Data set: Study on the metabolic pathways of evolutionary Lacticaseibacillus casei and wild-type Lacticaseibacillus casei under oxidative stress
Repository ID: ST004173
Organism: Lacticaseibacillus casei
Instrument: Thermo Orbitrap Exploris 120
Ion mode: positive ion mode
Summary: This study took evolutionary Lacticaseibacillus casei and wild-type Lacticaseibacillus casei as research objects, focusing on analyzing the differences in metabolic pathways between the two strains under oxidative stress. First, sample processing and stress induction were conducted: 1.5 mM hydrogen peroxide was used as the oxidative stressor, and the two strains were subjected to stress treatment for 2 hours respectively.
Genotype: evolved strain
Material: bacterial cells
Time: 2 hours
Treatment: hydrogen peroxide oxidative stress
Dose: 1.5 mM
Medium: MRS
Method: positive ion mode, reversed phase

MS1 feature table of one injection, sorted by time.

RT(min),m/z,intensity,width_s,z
7.39,130.5216,5.2e6,4,-
7.39,201.9756,3.6e6,5,-
7.39,111.0387,3.6e6,3,-
7.39,119.0136,2.8e6,3,-
7.39,110.0084,2.5e6,4,-
7.39,225.9113,2.4e6,4,-
7.39,102.5324,2.6e6,4,-
7.40,266.9379,6.0e6,4,1
7.41,110.0203,1.0e7,2,-
7.43,89.5067,9.1e6,4,-
7.43,116.5241,2.2e6,4,-
7.45,83.0604,2.0e6,1,-
7.47,110.0202,8.3e6,1,-
7.47,83.0604,2.1e6,2,-
7.47,282.9100,2.0e6,7,-
7.48,118.0862,7.4e6,8,-
7.51,89.5067,1.0e7,4,-
7.51,91.5047,4.6e6,2,-
7.51,110.0201,1.1e7,2,-
7.52,91.5046,4.0e6,1,-
7.53,98.5120,2.3e6,4,-
7.55,90.5069,9.3e6,2,-
7.55,91.5046,3.7e6,3,-
7.55,98.5120,2.4e6,2,-
7.58,90.5069,7.7e6,5,-
7.59,90.5258,2.5e6,1,-
7.61,90.5260,2.0e6,2,-
7.61,98.5120,2.5e6,3,-
7.64,89.5069,9.8e6,1,-
7.65,90.5258,2.1e6,3,-
7.65,98.5120,2.6e6,3,-
7.66,110.0201,8.4e6,2,-
7.67,88.0757,4.8e6,6,-
7.67,99.5122,2.8e6,3,-
7.68,83.0604,2.5e6,17,-
7.69,90.5069,5.6e6,3,-
7.71,89.5067,1.0e7,3,-
7.71,98.5120,3.0e6,3,-
7.72,110.0201,8.7e6,3,-
7.73,91.5046,2.1e6,15,-
7.74,89.5067,1.1e7,2,-
7.74,118.0862,6.6e6,17,-
7.77,89.5067,1.2e7,1,-
7.79,88.0757,4.7e6,13,-
7.79,98.5120,3.8e6,5,-
7.79,83.0606,2.1e6,2,-
7.85,89.5067,1.4e7,5,-
7.86,98.5120,4.5e6,5,-
7.92,110.0200,1.1e7,13,-
7.92,98.5120,5.8e6,3,-
7.98,110.0200,1.2e7,4,-
7.98,98.5120,7.2e6,4,-
